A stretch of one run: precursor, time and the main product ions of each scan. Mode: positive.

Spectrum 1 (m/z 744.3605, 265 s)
mz <- c(148.0750, 273.1572, 275.1756, 301.1538, 327.1005, 408.1944, 452.1819, 454.1962, 455.1988, 494.1929, 495.2014, 547.2573, 548.2591, 617.2695, 618.2729, 619.2748, 620.2793, 724.3322, 726.3427, 727.3513, 742.3447, 744.3602)
intensity <- c(4, 8, 7, 12, 5, 3, 13, 14, 6, 17, 11, 8, 3, 5, 5, 5, 6, 6, 6, 4, 51, 100)

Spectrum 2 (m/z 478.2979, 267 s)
mz <- c(69.0683, 84.0810, 123.0793, 130.0643, 147.0748, 166.0824, 175.1510, 184.1054, 189.1250, 291.1657, 312.1372, 336.9972, 380.3313, 381.3350, 382.3380, 391.0785, 398.3430, 399.3484, 400.3523, 458.3608, 476.3771, 478.3030)
intensity <- c(2, 3, 2, 2, 2, 2, 2, 2, 2, 2, 2, 2, 100, 24, 4, 2, 37, 12, 3, 2, 4, 15)

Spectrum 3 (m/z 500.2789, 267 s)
mz <- c(148.0760, 152.1066, 163.0370, 164.1071, 220.0881, 280.1125, 289.1509, 295.1530, 310.9794, 333.1410, 345.1385, 359.1366, 376.1392, 377.1432, 380.1289, 380.3308, 381.3332, 382.3449, 402.1429, 402.1993, 429.1109, 500.2829)
intensity <- c(3, 4, 4, 4, 4, 5, 3, 3, 3, 3, 4, 4, 5, 4, 4, 77, 33, 5, 4, 3, 4, 100)

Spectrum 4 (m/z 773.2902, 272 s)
mz <- c(166.0874, 180.1002, 181.1070, 187.1103, 304.1198, 305.1740, 330.0990, 331.0980, 358.0930, 369.2500, 434.1107, 455.1758, 601.2433, 630.1992, 646.1902, 647.2052, 648.2069, 649.2050, 650.2076, 743.2161, 771.2709, 773.2944)
intensity <- c(5, 5, 7, 4, 5, 4, 9, 6, 7, 4, 5, 9, 5, 6, 30, 9, 100, 34, 13, 5, 6, 57)

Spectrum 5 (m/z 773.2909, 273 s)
mz <- c(180.1001, 181.1015, 287.0544, 303.1720, 330.0953, 345.1782, 361.1198, 429.2081, 455.1904, 456.1823, 457.1942, 465.1269, 573.1706, 630.1943, 646.1849, 647.1893, 648.2093, 649.2125, 650.2090, 769.2809, 771.2603, 773.2966)
intensity <- c(8, 5, 6, 6, 9, 5, 4, 4, 6, 4, 6, 5, 4, 6, 23, 9, 100, 36, 11, 6, 8, 54)

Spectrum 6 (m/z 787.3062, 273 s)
mz <- c(180.1012, 227.1721, 329.0821, 330.0967, 331.1024, 358.0875, 427.1955, 453.1654, 454.1650, 463.1192, 507.1414, 524.1590, 660.2081, 661.2155, 662.2240, 663.2215, 664.2305, 754.2637, 767.2844, 784.2709, 785.2901, 787.3017)
intensity <- c(6, 4, 4, 40, 11, 6, 6, 24, 7, 5, 4, 5, 6, 11, 47, 17, 6, 4, 6, 7, 100, 32)

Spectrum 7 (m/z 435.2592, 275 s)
mz <- c(70.0647, 95.0836, 105.0689, 107.0844, 116.0711, 140.1056, 147.1129, 151.1219, 152.1232, 162.1252, 164.0694, 179.1185, 207.1119, 208.1142, 229.1526, 292.2016, 293.2052, 397.3151, 414.3339, 415.3344, 432.3463, 433.3493)
intensity <- c(4, 4, 4, 3, 11, 7, 4, 55, 7, 14, 3, 12, 100, 15, 5, 10, 5, 4, 18, 8, 23, 11)

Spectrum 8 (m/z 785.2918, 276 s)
mz <- c(137.0582, 167.1007, 312.0815, 328.0777, 330.0974, 331.1016, 358.0891, 359.1035, 428.1842, 453.1615, 454.1716, 480.1315, 631.2332, 659.1993, 660.1971, 661.2053, 662.2244, 753.2629, 754.2600, 765.2538, 783.2822, 785.2909)
intensity <- c(7, 9, 8, 17, 55, 9, 15, 13, 9, 12, 8, 11, 10, 19, 16, 9, 18, 24, 14, 11, 100, 75)

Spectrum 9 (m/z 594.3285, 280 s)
mz <- c(287.1343, 299.1382, 300.1389, 301.1481, 343.1619, 344.1728, 394.2181, 406.2124, 407.2153, 408.2288, 413.2355, 465.2188, 466.2332, 467.2372, 468.2396, 469.2489, 511.2006, 591.3159, 592.3204)
intensity <- c(1, 32, 6, 1, 2, 2, 2, 2, 1, 1, 1, 2, 100, 32, 7, 1, 2, 16, 6)

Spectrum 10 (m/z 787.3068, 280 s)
mz <- c(111.0453, 137.0580, 166.0842, 177.0599, 180.1012, 303.1122, 303.1696, 330.0984, 375.1992, 453.1663, 479.1299, 525.1633, 630.1897, 659.2253, 660.2067, 661.2089, 662.2244, 663.2288, 664.2425, 767.2809, 784.2697, 785.2908)
intensity <- c(7, 7, 5, 5, 7, 5, 6, 30, 7, 8, 7, 5, 6, 5, 73, 40, 100, 56, 7, 7, 7, 66)

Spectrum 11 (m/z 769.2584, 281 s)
mz <- c(121.0275, 123.0455, 328.0803, 330.0976, 331.0969, 358.0912, 369.1951, 427.1816, 453.1706, 454.1673, 480.1180, 480.1445, 481.1319, 615.1876, 627.1755, 644.1912, 645.1835, 646.1901, 647.1960, 752.2905, 753.2605, 769.2600)
intensity <- c(8, 5, 9, 57, 6, 12, 6, 5, 19, 5, 7, 6, 7, 6, 11, 6, 15, 21, 6, 5, 5, 100)

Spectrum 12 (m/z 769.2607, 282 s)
mz <- c(116.0714, 328.0801, 329.0856, 330.0970, 331.0999, 358.0927, 359.0997, 427.1794, 453.1654, 454.1617, 480.1270, 481.1327, 604.2098, 614.1699, 627.1788, 644.1672, 645.1830, 646.1929, 647.1863, 751.2547, 767.2404, 769.2599)
intensity <- c(4, 12, 6, 50, 10, 11, 3, 9, 28, 6, 8, 4, 3, 3, 7, 6, 16, 17, 6, 7, 3, 100)

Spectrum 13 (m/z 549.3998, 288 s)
mz <- c(58.9595, 89.0576, 133.0836, 158.0909, 175.1153, 177.1080, 235.1661, 273.1024, 303.1667, 396.0809, 411.2182, 429.2328, 430.2353, 447.2424, 448.2428, 453.2573, 509.1947, 525.2819, 527.1972, 528.2070, 531.3992, 549.4035)
intensity <- c(3, 7, 7, 7, 5, 5, 3, 3, 3, 3, 12, 16, 4, 15, 15, 3, 12, 4, 22, 5, 6, 100)

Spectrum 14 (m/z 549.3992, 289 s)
mz <- c(112.0805, 181.1018, 207.1091, 295.1440, 336.1397, 377.1090, 399.4370, 411.2175, 427.1826, 429.2278, 437.1035, 447.2361, 506.2155, 509.1927, 511.1839, 527.2004, 547.3643, 549.4009)
intensity <- c(7, 6, 8, 6, 6, 7, 5, 16, 9, 18, 8, 18, 6, 15, 7, 15, 9, 100)

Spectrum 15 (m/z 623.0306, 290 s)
mz <- c(289.9456, 331.9517, 393.9695, 413.9792, 415.9723, 455.9867, 457.9869, 475.9920, 477.9880, 540.0054, 541.0076, 558.0158, 623.0316)
intensity <- c(4, 5, 12, 10, 7, 12, 6, 21, 25, 81, 9, 19, 100)

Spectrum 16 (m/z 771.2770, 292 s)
mz <- c(133.0847, 149.0576, 177.1114, 180.1000, 289.1521, 293.1884, 304.1178, 330.0967, 433.0911, 455.1784, 463.1067, 480.0947, 480.1324, 481.1096, 628.1828, 644.1783, 645.1865, 646.1901, 647.1958, 648.1986, 769.2563, 771.2746)
intensity <- c(8, 6, 5, 5, 6, 7, 4, 24, 8, 9, 8, 5, 4, 10, 6, 5, 10, 100, 40, 7, 21, 37)

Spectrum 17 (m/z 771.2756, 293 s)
mz <- c(89.0605, 133.0849, 165.0169, 168.1000, 330.0953, 331.0999, 433.0959, 453.1635, 455.1808, 463.1004, 479.0995, 480.1254, 481.1106, 482.1404, 616.1740, 645.1827, 646.1940, 647.1954, 648.1989, 751.2545, 769.2562, 771.2836)
intensity <- c(7, 20, 6, 7, 54, 11, 8, 14, 15, 7, 7, 13, 12, 6, 7, 13, 100, 44, 13, 10, 57, 73)

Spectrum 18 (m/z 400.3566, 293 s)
mz <- c(345.1504, 398.3423, 400.3575)
intensity <- c(4, 17, 100)

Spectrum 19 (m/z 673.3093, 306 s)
mz <- c(137.0616, 176.9669, 180.1004, 181.1015, 303.1687, 305.1820, 306.1828, 381.1790, 382.1884, 402.1207, 427.0307, 509.1312, 550.2051, 616.3223, 619.2409, 671.3304)
intensity <- c(6, 4, 100, 11, 6, 10, 4, 5, 4, 5, 4, 5, 5, 4, 5, 4)

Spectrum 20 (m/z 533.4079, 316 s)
mz <- c(166.0836, 282.9151, 300.7466, 498.3639, 533.4023)
intensity <- c(13, 6, 6, 13, 100)

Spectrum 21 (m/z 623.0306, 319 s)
mz <- c(287.9492, 289.9408, 311.9464, 331.9536, 351.9581, 353.9560, 393.9698, 413.9779, 415.9715, 455.9868, 457.9840, 475.9909, 477.9891, 478.9876, 540.0066, 541.0076, 558.0167, 623.0333)
intensity <- c(4, 6, 5, 9, 6, 6, 16, 9, 10, 18, 5, 26, 33, 5, 89, 12, 36, 100)

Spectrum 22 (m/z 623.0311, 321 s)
mz <- c(289.9394, 331.9528, 351.9606, 352.9399, 353.9533, 393.9709, 413.9740, 415.9701, 455.9874, 457.9813, 475.9926, 477.9881, 540.0059, 541.0070, 558.0162, 623.0312)
intensity <- c(4, 6, 4, 4, 4, 17, 11, 11, 15, 3, 20, 32, 79, 9, 29, 100)

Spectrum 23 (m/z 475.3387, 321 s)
mz <- c(71.0809, 131.0467, 145.1028, 188.9181, 369.1954, 413.2407, 431.2481, 449.2491, 467.2708, 472.3079, 473.2489, 473.3154, 475.3419)
intensity <- c(4, 5, 4, 5, 6, 13, 13, 7, 5, 9, 5, 12, 100)

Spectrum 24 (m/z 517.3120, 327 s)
mz <- c(81.0679, 119.0839, 126.0518, 161.1317, 199.1456, 383.3297, 411.2211, 413.2355, 429.2299, 430.2300, 431.2470, 432.2426, 433.2314, 447.2401, 448.2436, 449.2526, 463.2922, 464.2802, 465.2519, 466.2552, 467.2632, 483.2627)
intensity <- c(2, 2, 2, 3, 3, 4, 3, 3, 33, 8, 3, 2, 3, 32, 9, 7, 6, 2, 100, 17, 6, 3)

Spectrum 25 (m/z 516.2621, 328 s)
mz <- c(107.0842, 145.1018, 201.1662, 357.0843, 365.3186, 366.3163, 383.3269, 399.3218, 429.2310, 430.2344, 431.2358, 447.2416, 448.2476, 449.2539, 463.2923, 465.2511, 466.2538, 467.2591, 479.2879, 483.2698, 493.2431, 494.2527)
intensity <- c(2, 1, 1, 2, 2, 1, 3, 2, 22, 8, 3, 24, 6, 3, 4, 100, 25, 6, 2, 3, 5, 2)

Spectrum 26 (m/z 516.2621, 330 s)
mz <- c(81.0687, 105.0679, 157.1043, 159.1176, 171.1176, 213.1617, 241.1946, 255.2153, 365.3225, 366.3250, 383.3278, 429.2289, 430.2228, 431.2505, 447.2407, 448.2444, 449.2549, 463.2888, 464.2862, 465.2541, 466.2545, 467.2577)
intensity <- c(3, 3, 4, 3, 3, 9, 3, 4, 9, 3, 13, 28, 3, 3, 26, 4, 3, 22, 7, 100, 26, 4)

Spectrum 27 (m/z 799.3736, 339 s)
mz <- c(309.2568, 355.2593, 369.1346, 373.2756, 391.2834, 392.2888, 409.3148, 410.2605, 413.2657, 414.2693, 415.2753, 431.2773, 432.2781, 447.2456, 465.2491, 605.3972, 605.8923, 606.3895, 797.3615, 799.3682)
intensity <- c(1, 1, 1, 4, 13, 4, 1, 3, 100, 23, 1, 4, 1, 1, 2, 1, 1, 1, 8, 3)

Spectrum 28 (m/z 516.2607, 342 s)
mz <- c(101.0589, 108.0427, 320.1453, 338.1542, 339.1565, 346.1198, 364.1317, 380.2007, 381.2047, 406.1831, 407.1786, 411.2226, 427.2143, 429.2297, 430.2344, 445.2259, 447.2406, 448.2411, 465.2530, 466.2570, 467.2683, 513.3206)
intensity <- c(7, 6, 24, 41, 13, 6, 6, 100, 29, 30, 10, 14, 10, 55, 18, 13, 57, 20, 74, 29, 15, 10)

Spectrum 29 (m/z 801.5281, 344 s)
mz <- c(411.2496, 412.2534, 413.2644, 414.2669, 415.2721, 429.2578)
intensity <- c(100, 28, 23, 5, 1, 2)

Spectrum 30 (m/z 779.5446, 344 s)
mz <- c(215.1791, 231.1644, 309.2576, 310.2613, 325.2524, 326.2535, 335.2324, 337.2522, 353.2465, 354.2482, 355.2614, 356.2684, 371.2570, 372.2614, 373.2697, 374.2778, 389.2651, 390.2737, 391.2827, 392.2873, 411.2510, 412.2498)
intensity <- c(1, 1, 7, 2, 21, 5, 2, 3, 12, 3, 13, 4, 100, 26, 23, 6, 15, 4, 7, 3, 6, 3)

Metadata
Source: Homo sapiens
Acquired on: maXis
Preparation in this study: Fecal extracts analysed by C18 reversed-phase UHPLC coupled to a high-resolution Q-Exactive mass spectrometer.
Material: feces
Clinical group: ulcerative colitis
Study: IBD Severity Part 2 Human Samples
